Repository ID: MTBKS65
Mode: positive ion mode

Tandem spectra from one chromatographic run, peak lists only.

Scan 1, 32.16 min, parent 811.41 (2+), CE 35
666.15 13
679.85 23
680.48 34
722.71 13
723.68 4
727.77 5
736.63 100
737.45 20
787.88 10
788.57 14
793.17 5
794.11 6
1065.43 9
1066.46 4
1164.57 16
1165.53 11
1221.56 7
1222.46 5

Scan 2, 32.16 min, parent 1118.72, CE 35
382.88 7
648.06 4
665.00 13
666.60 11
673.61 12
705.59 11
793.32 7
896.63 4
956.21 100
1004.01 64
1030.16 19
1075.81 12
1082.45 28
1100.14 11

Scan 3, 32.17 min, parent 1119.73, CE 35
656.62 13
705.28 12
711.37 13
795.38 64
818.36 14
833.89 18
890.44 49
957.11 100
957.98 26
962.94 51
1070.18 51
1102.32 26

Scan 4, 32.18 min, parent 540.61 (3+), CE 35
283.25 17
328.58 20
333.36 48
361.72 38
404.85 100
423.60 23
427.35 26
441.20 22
469.13 26
482.17 25
495.34 19
498.43 86
505.68 73
516.26 19
522.36 68
523.24 25
525.24 32
583.11 20

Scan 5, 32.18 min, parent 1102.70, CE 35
339.23 7
485.30 24
486.34 15
607.32 14
608.41 4
632.25 4
647.38 27
648.39 15
665.28 100
666.37 60
745.44 5
891.41 5
892.47 14
971.47 6
1043.45 12
1044.37 14
1083.55 25
1084.55 32

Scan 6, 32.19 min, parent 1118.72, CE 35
632.59 10
671.65 14
687.06 21
705.60 19
776.26 11
777.50 11
783.37 16
793.70 20
794.37 55
901.33 14
902.34 19
918.16 14
954.56 29
955.66 47
956.27 100
1005.94 30
1064.71 23
1100.50 11

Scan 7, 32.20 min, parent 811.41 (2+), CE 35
666.53 7
679.82 22
680.50 34
722.68 11
728.03 7
736.63 100
737.47 18
788.20 21
789.04 5
793.19 8
794.02 5
1065.39 6
1066.46 6
1164.54 14
1165.53 13
1166.55 5
1221.58 5
1222.56 5

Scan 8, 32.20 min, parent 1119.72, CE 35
536.47 27
603.38 73
606.37 100
794.39 20
795.55 88
884.59 71
909.31 94
917.89 74
920.91 11
932.01 20
957.56 92
1061.59 96

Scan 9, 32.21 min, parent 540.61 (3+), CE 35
257.33 38
259.43 9
289.44 49
327.24 25
340.83 81
356.26 45
368.19 35
392.43 10
399.25 10
406.10 15
416.92 11
482.89 51
493.79 69
518.53 21
519.94 35
522.18 82
523.66 32
736.63 100

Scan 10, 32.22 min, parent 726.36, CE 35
383.95 6
420.44 19
469.51 7
510.19 7
604.68 7
609.28 100
611.40 7
627.18 6
653.06 51
676.33 10
679.83 28
681.55 5
685.46 16
690.44 15
694.28 12
706.99 13
709.46 25
710.54 8

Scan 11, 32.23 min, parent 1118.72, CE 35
365.22 5
549.37 5
667.27 9
669.59 6
673.40 12
705.64 13
770.67 7
775.38 6
787.46 6
792.42 12
793.25 32
794.54 48
834.54 10
920.57 23
955.23 15
956.37 100
997.91 7
1064.12 5

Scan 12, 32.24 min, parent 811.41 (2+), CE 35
666.17 22
679.82 38
680.50 51
722.61 18
727.71 7
736.32 77
736.96 100
737.97 5
788.09 22
789.02 7
793.14 10
794.17 9
801.67 7
994.49 5
1065.56 11
1164.58 22
1165.54 16
1221.58 8

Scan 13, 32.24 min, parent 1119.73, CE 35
496.49 11
652.52 6
719.34 4
758.24 14
785.04 5
793.83 9
794.56 16
795.40 20
798.58 10
884.55 18
919.02 7
940.08 4
955.04 24
957.18 100
1023.86 5
1083.33 10
1101.48 39
1102.90 13

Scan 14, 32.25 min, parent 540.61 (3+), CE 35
276.37 23
323.25 8
351.37 50
379.26 9
383.63 9
413.21 9
461.94 8
471.85 10
476.36 23
491.22 10
495.07 10
511.58 22
513.44 16
522.39 100
640.26 8
643.28 29
679.81 29
736.46 94

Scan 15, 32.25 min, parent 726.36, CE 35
225.36 16
243.28 15
281.39 18
359.86 18
451.41 15
458.36 30
527.48 34
532.65 22
608.55 32
609.36 100
643.80 28
652.08 30
655.30 19
661.50 14
684.23 20
685.91 25
707.13 18
708.15 19

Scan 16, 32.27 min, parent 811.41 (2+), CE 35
665.83 6
666.55 11
679.81 22
680.52 44
722.69 11
736.64 100
737.49 26
788.27 19
789.06 6
793.64 8
801.86 6
1065.55 6
1066.56 7
1164.52 15
1165.57 17
1166.54 5
1221.57 5
1222.59 6

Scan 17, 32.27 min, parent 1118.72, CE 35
671.66 6
672.38 4
703.22 4
705.50 4
775.92 15
792.25 29
794.29 28
797.37 3
836.53 9
956.21 100
956.85 17
1028.52 9
1100.62 10

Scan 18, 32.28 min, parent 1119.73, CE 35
393.31 9
573.67 11
749.57 4
764.55 11
793.15 3
794.18 12
795.16 100
921.66 12
955.44 21
956.27 31
957.32 55
959.95 40
962.67 12
980.96 27
1061.93 35
1063.35 17
1075.73 20
1101.15 6

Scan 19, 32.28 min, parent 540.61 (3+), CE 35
232.07 21
323.18 41
357.08 26
361.48 20
403.40 81
404.08 26
409.31 29
415.18 24
458.42 59
472.01 20
472.91 22
482.91 44
511.19 35
522.38 68
523.12 30
528.81 55
626.29 20
714.47 100

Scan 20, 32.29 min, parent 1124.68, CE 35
994.59 7
995.72 8
1037.58 3
1038.71 4
1065.70 80
1066.65 100
1096.70 5
1105.61 20
1106.63 24

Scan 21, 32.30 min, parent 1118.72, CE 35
391.00 4
412.30 3
488.43 7
703.44 7
705.53 6
775.30 5
793.87 3
817.36 9
902.86 8
956.31 100
998.41 10
1034.16 6
1046.33 11
1082.00 7
1100.41 5
1101.40 6

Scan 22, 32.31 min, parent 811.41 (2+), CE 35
666.17 12
667.12 6
680.21 44
681.02 12
722.76 10
723.47 3
736.71 100
737.48 28
787.89 4
788.61 17
794.14 8
801.97 5
995.41 4
1065.46 5
1066.48 7
1164.46 12
1165.65 18
1222.54 7

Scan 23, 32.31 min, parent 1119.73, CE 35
458.45 12
565.30 23
793.17 100
794.68 12
795.32 36
850.03 33
997.96 11
1059.54 25
1101.50 20

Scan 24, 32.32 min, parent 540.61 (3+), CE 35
161.15 24
207.28 22
259.98 42
326.89 22
360.10 20
440.02 20
462.50 29
467.15 23
472.03 13
482.39 41
491.30 27
497.98 39
506.36 23
510.34 33
522.57 100
523.35 25
527.37 35
647.56 33

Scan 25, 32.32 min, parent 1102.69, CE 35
339.32 10
485.26 28
486.34 25
504.36 7
607.31 12
608.38 8
647.21 40
648.26 26
665.24 100
666.33 78
892.45 12
893.37 9
970.33 7
971.47 12
1043.31 10
1044.48 19
1083.65 20
1084.54 46

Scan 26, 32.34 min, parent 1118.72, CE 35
342.17 7
673.35 11
776.52 27
794.61 100
816.14 20
818.15 87
840.36 16
861.40 59
884.55 9
955.28 15
956.47 64
1100.18 32

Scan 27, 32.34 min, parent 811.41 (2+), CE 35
666.08 14
680.09 46
680.94 11
722.70 12
728.10 5
736.61 100
737.45 20
787.78 7
788.55 14
793.18 6
794.02 4
1065.47 6
1066.52 7
1164.55 16
1165.60 10
1166.54 4
1221.53 7
1222.54 5

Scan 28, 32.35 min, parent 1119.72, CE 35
656.51 91
713.16 71
794.33 45
896.75 38
932.79 61
948.40 35
957.16 69
957.80 100
962.96 67
966.17 94
982.74 51
1060.71 28
1091.61 12
1101.41 48

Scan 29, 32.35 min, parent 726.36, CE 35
290.29 5
384.27 18
415.36 21
487.24 17
496.89 13
515.38 9
518.47 6
526.50 19
605.72 28
609.37 100
611.45 13
680.11 8
685.55 28
694.89 18
706.72 9
708.29 37
709.51 16
723.59 16

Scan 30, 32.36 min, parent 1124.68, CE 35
863.47 3
864.58 3
994.56 7
995.61 7
1038.72 3
1065.65 88
1066.66 100
1095.63 3
1096.69 4
1105.69 22
1106.64 24
